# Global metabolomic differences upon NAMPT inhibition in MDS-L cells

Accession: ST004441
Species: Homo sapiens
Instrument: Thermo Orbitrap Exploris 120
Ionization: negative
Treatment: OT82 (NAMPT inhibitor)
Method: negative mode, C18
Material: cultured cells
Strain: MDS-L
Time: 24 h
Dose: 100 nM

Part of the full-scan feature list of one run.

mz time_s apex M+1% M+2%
181.072 40 6.2e6 - -
256.934 40 5.2e6 - -
396.896 40 4.4e6 - -
398.893 40 4.1e6 - -
282.976 40 3.6e6 - -
179.056 40 3.5e6 - -
198.976 40 3.5e6 - -
258.931 40 3.4e6 - -
324.922 40 3.2e6 - -
104.954 40 3.0e6 - -
406.925 40 2.3e6 - -
478.899 40 1.9e6 - -
340.916 40 1.7e6 - -
384.877 40 1.6e6 - -
382.880 40 1.5e6 - -
488.928 40 1.4e6 - -
562.899 40 1.4e6 - -
560.902 40 1.3e6 - -
217.048 40 1.1e6 - -
244.916 40 1.0e6 - -
342.931 40 9.9e5 - -
644.902 40 9.2e5 - -
702.861 40 8.8e5 - -
466.880 40 8.2e5 - -
260.910 40 8.0e5 - -
184.960 40 7.8e5 - -
548.883 40 7.8e5 - -
546.887 40 7.6e5 - -
436.914 40 7.3e5 - -
306.077 40 7.2e5 - -
354.911 40 6.7e5 - -
244.898 40 6.3e5 - -
760.819 40 5.9e5 - -
334.951 40 5.9e5 - -
480.878 40 5.6e5 - -
496.870 40 4.7e5 - -
482.875 40 4.7e5 - -
606.842 40 4.6e5 - -
252.947 40 4.5e5 - -
71.014 40 4.2e5 - -
392.909 40 4.0e5 - -
348.966 40 3.9e6 - -
502.944 40 2.7e6 13 64
584.947 40 1.7e6 19 90
258.913 40 1.7e6 - -
408.922 40 1.3e6 - -
350.963 40 1.3e6 - -
642.905 40 9.5e5 - -
570.931 40 8.1e5 - -
700.864 40 6.4e5 - -
424.934 40 6.4e5 - -
490.925 40 6.3e5 - -
438.911 40 6.1e5 - -
784.863 40 5.7e5 - -
518.918 40 4.8e5 - -
400.872 40 4.6e5 - -
806.911 40 4.1e5 - -
164.957 41 1.1e6 - -
652.934 41 6.0e5 - -
572.928 41 5.8e5 - -
280.979 41 1.0e7 7 -
430.969 41 3.1e6 - -
198.075 41 2.1e6 - -
112.986 41 1.6e6 - -
218.103 41 1.1e6 - -
440.998 41 1.0e6 - -
432.966 41 8.3e5 - -
116.072 41 8.2e5 - -
444.084 41 7.6e5 - -
352.052 41 7.1e5 - -
668.947 41 6.5e5 - -
342.913 41 5.3e5 - -
666.866 41 4.7e5 - -
362.982 41 1.3e7 9 -
212.090 41 5.8e6 - -
130.087 41 4.2e6 - -
188.046 41 2.3e6 - -
239.077 41 1.9e6 - -
512.972 41 1.7e6 17 -
376.096 41 1.5e6 - -
458.100 41 1.3e6 - -
294.094 41 1.2e6 - -
445.988 41 1.0e6 - -
164.072 41 9.3e5 - -
504.923 41 8.7e5 - -
276.992 41 8.7e5 - -
374.014 41 8.3e5 24 -
190.043 41 7.2e5 - -
676.978 41 6.6e5 - -
540.103 41 6.1e5 - -
408.904 41 5.8e5 - -
100.934 41 5.2e5 - -
526.087 41 4.0e5 - -
178.973 41 4.6e6 - -
260.976 41 2.8e6 - -
78.959 41 1.6e6 - -
268.942 41 1.4e6 - -
422.920 41 1.4e6 - -
594.975 41 1.3e6 18 32
666.950 41 1.2e6 - -
432.948 41 8.1e5 - -
586.926 41 7.3e5 - -
456.017 41 7.0e5 - -
523.001 41 6.3e5 - -
424.917 41 5.9e5 - -
514.951 41 5.7e5 - -
246.960 41 5.6e5 - -
299.099 41 4.4e5 - -
96.970 42 1.2e7 - -
526.988 42 5.1e6 15 32
690.994 42 1.8e6 17 30
104.954 42 1.5e6 - -
528.967 42 1.4e6 - -
378.956 42 1.0e6 - -
772.997 42 6.6e5 - -
462.956 42 4.5e5 - -
246.075 42 4.3e5 - -
424.898 42 4.2e5 - -
127.001 42 1.6e7 3 1
373.010 42 8.9e6 - -
444.985 42 8.9e6 - -
291.007 42 8.0e6 8 -
282.958 42 5.2e6 - -
364.979 42 3.9e6 - -
608.991 42 3.1e6 16 30
446.982 42 2.9e6 15 -
446.964 42 2.5e6 10 -
209.004 42 2.4e6 9 -
143.021 42 1.0e6 - -
200.955 42 9.8e5 - -
610.970 42 9.4e5 - -
542.962 42 9.2e5 - -
608.908 42 8.0e5 - -
514.969 42 5.9e5 - -
124.002 42 5.6e5 - -
296.953 42 4.8e5 - -
528.947 42 4.0e5 - -
350.945 42 1.0e6 - -
380.935 42 5.8e5 - -
748.952 42 5.7e5 - -
364.961 43 4.1e6 - -
358.995 43 1.4e6 - -
460.959 43 1.1e6 - -
484.978 43 4.5e5 - -
322.968 43 4.1e5 - -
772.914 43 5.3e5 - -
298.932 43 5.0e5 - -
320.971 44 9.5e5 - -
690.911 44 7.4e5 - -
624.965 44 6.4e5 - -
462.938 44 4.2e5 - -
526.905 44 4.1e5 - -
402.974 44 8.6e5 - -
468.946 45 5.3e5 - -
632.952 45 1.1e6 - -
714.955 45 9.8e5 28 -
550.949 45 8.4e5 - -
796.958 45 7.4e5 28 -
126.965 45 1.0e6 - -
878.961 46 5.0e5 31 -
644.974 46 5.1e5 - -
685.976 46 5.8e5 - -
141.017 47 1.1e8 0 -
305.023 47 3.9e7 9 2
387.026 47 3.9e7 11 3
469.029 47 2.7e7 13 3
223.020 47 1.6e7 - -
455.014 47 5.8e6 - -
142.020 47 4.8e6 - -
470.987 47 6.9e5 - -
603.973 47 4.4e5 - -
551.032 47 1.7e7 16 -
633.035 47 9.2e6 20 -
715.039 47 4.9e6 - -
99.006 47 4.3e6 - -
537.017 47 4.1e6 15 5
181.009 47 3.5e6 6 -
485.003 47 3.5e6 - -
263.012 47 3.2e6 - -
701.023 47 1.4e6 18 -
731.013 47 1.2e6 23 -
113.022 47 1.1e6 - -
360.989 47 6.0e5 - -
813.015 47 5.1e5 - -
248.997 47 4.3e5 - -
619.020 47 2.3e6 - -
331.000 47 1.2e6 - -
181.072 47 1.1e6 - -
642.981 47 6.0e5 - -
413.003 48 1.0e6 - -
680.958 48 5.3e5 - -
166.994 48 4.7e5 - -
345.015 48 5.6e6 11 -
427.019 48 4.7e6 11 -
403.000 48 3.1e6 12 7
574.994 48 2.9e6 17 -
509.022 48 2.7e6 15 -
656.997 48 2.6e6 - -
492.990 48 2.3e6 14 -
410.987 48 2.1e6 13 -
320.997 48 1.5e6 - -
224.023 48 1.0e6 - -
591.025 48 9.3e5 17 -
844.964 48 7.8e5 - -
590.968 48 7.8e5 - -
552.991 48 7.7e5 27 -
697.998 48 7.5e5 - -
560.978 48 7.1e5 - -
615.995 48 6.9e5 40 -
614.986 48 6.5e5 - -
696.989 48 5.9e5 - -
754.974 48 5.8e5 22 -
495.006 48 5.7e5 - -
478.975 48 5.7e5 - -
762.961 48 5.4e5 31 24
486.006 48 4.9e5 - -
627.976 48 4.9e5 39 -
582.980 48 4.8e5 - -
524.996 48 4.7e5 - -
620.023 48 4.6e5 29 -
396.972 48 4.4e5 - -
702.971 48 4.2e5 - -
768.021 48 4.2e5 - -
567.006 48 2.9e6 18 -
739.000 48 2.3e6 20 -
212.090 48 1.7e6 8 -
903.006 48 1.1e6 - -
130.087 48 8.2e5 - -
442.993 48 6.9e5 - -
668.977 48 6.3e5 - -
388.984 48 6.1e5 - -
634.994 48 5.9e5 47 -
836.976 48 5.6e5 - -
926.967 48 5.4e5 40 -
806.987 48 5.0e5 - -
458.100 48 4.8e5 - -
376.097 48 4.7e5 - -
783.026 48 4.4e5 22 -
635.040 48 4.4e5 - -
649.989 48 4.1e5 - -
717.966 48 4.0e5 - -
649.009 49 2.1e6 18 -
716.042 49 8.9e5 - -
879.045 49 6.9e5 - -
780.001 49 5.5e5 - -
746.987 49 5.5e5 - -
791.982 49 5.1e5 - -
750.980 49 4.6e5 - -
778.992 49 4.2e5 - -
797.041 49 1.5e6 23 -
553.037 49 6.4e5 - -
664.984 49 6.4e5 18 -
709.979 49 5.1e5 - -
821.003 49 1.7e6 23 8
724.984 50 5.8e5 - -
532.983 50 4.7e5 48 -
828.990 50 4.2e5 - -
658.000 50 4.2e5 - -
96.970 50 1.5e6 - -
672.971 50 6.2e5 - -
731.992 50 4.9e5 - -
508.964 51 4.7e5 - -
156.991 52 1.0e6 7 -
116.973 52 1.1e6 - -
126.965 52 9.6e5 - -
328.984 52 9.6e5 8 -
246.981 53 1.2e6 6 -
126.965 54 9.6e5 - -
130.087 54 7.6e5 7 -
204.971 54 4.4e5 - -
96.970 55 2.0e6 - -
80.917 55 5.2e5 - -
83.025 63 6.4e5 4 -
217.003 76 1.1e6 - -
126.965 103 8.4e5 - -
241.083 104 5.5e5 10 -
261.134 106 4.1e5 - -
168.989 107 2.6e6 - -
234.976 107 1.9e6 - -
212.979 107 1.4e6 - -
236.971 107 7.4e5 - -
235.974 107 2.1e6 6 1
353.049 107 1.6e6 21 4
201.026 107 4.3e5 7 16
215.129 107 4.1e5 14 -
333.091 107 7.8e6 16 5
192.049 107 6.5e6 2 4
289.102 107 1.9e6 15 4
415.095 107 4.9e5 - -
221.082 107 1.2e6 15 -
214.145 108 1.0e6 9 -
417.213 108 4.1e5 18 -
374.222 108 1.2e6 22 31
241.072 108 5.7e5 39 -
398.266 108 5.4e5 - -
401.241 108 5.1e5 - -
384.250 108 4.4e5 - -
248.080 108 4.7e6 26 -
497.168 108 4.1e5 26 -
249.078 108 4.0e5 35 -
149.061 109 1.0e6 8 -
487.306 109 9.7e5 26 28
431.229 109 8.7e5 23 -
255.088 109 7.3e5 23 -
229.145 109 5.8e5 15 -
171.103 109 5.3e5 10 -
514.325 109 5.2e5 23 -
185.118 109 4.8e5 10 -
161.046 109 1.3e6 5 6
187.134 109 1.1e6 12 -
179.057 109 1.0e6 6 7
273.127 109 4.5e5 - -
228.161 109 1.2e6 14 -
285.134 109 4.4e5 - -
318.980 110 7.4e5 - -
362.970 110 6.2e5 - -
315.181 110 5.3e5 16 -
331.140 110 6.1e5 18 -
329.161 110 4.3e5 19 -
299.044 111 1.9e6 5 -
447.134 111 1.5e6 18 -
243.160 111 2.1e6 13 -
221.067 111 8.4e5 - -
368.977 111 9.0e5 - -
317.161 111 4.5e5 17 -
239.078 111 2.8e7 7 7
242.176 111 2.4e7 14 1
299.099 111 1.0e7 8 7
285.083 111 5.0e6 7 7
275.054 111 4.2e6 6 42
240.077 111 2.8e6 11 5
412.966 111 1.2e6 8 -
253.145 111 6.5e5 11 -
103.040 111 5.6e5 - -
286.083 111 4.7e5 24 -
482.261 111 4.7e5 22 -
310.164 111 4.2e5 16 -
324.179 111 4.1e5 - -
201.150 112 5.3e5 14 -
276.054 112 4.0e5 13 31
300.098 112 7.9e5 21 7
207.106 113 5.8e5 - -
161.100 113 5.3e5 - -
257.176 113 4.1e5 - -
129.092 114 7.3e5 11 -
165.041 114 1.3e6 5 7
265.148 115 8.2e6 13 5
297.153 115 8.0e6 19 5
127.001 115 1.4e6 - -
215.165 115 1.0e6 13 -
213.150 115 1.6e6 12 -
293.176 115 1.5e6 21 -
207.106 116 8.4e5 - -
161.100 116 6.0e5 - -
103.040 116 4.8e5 - -
237.098 116 7.3e5 - -
311.169 116 1.9e7 18 4
279.164 116 8.2e5 13 -
309.174 117 2.3e6 16 -
222.125 117 1.0e6 - -
222.121 117 5.6e5 - -
353.200 117 1.5e6 14 4
325.184 118 1.6e7 18 5
221.121 118 1.0e7 - -
293.180 118 2.0e6 14 4
397.227 118 7.7e5 16 -
141.017 118 5.2e6 - -
143.108 118 5.6e6 5 -
149.061 118 5.3e5 11 -
225.111 118 4.6e5 - -
339.200 120 8.3e6 20 5
293.175 120 6.8e5 22 -
337.206 120 5.7e5 20 -
473.283 121 1.4e6 34 5
417.211 121 5.1e5 26 -
381.232 121 4.3e5 - -
165.056 121 7.0e5 11 -
221.801 121 5.0e5 - -
277.144 121 4.7e5 18 -
270.207 121 7.8e5 18 -
223.798 121 5.3e5 - -
163.076 121 4.4e5 - -
215.165 122 9.0e5 14 -
123.902 122 8.4e5 - -
147.947 122 4.0e5 - -
761.581 124 1.3e6 46 -
788.545 124 8.2e5 48 11
366.222 124 7.5e5 - -
423.163 125 5.6e5 24 -
401.302 125 5.3e5 31 -
239.060 125 9.8e6 6 11
223.028 125 3.8e6 5 9
240.059 125 1.5e6 6 6
450.359 126 3.4e6 28 6
436.343 126 9.9e5 32 -
224.028 126 5.5e5 - -
127.001 127 7.8e5 - -
239.129 127 7.9e5 - -
465.305 127 7.6e5 36 -
377.290 128 4.7e5 - -
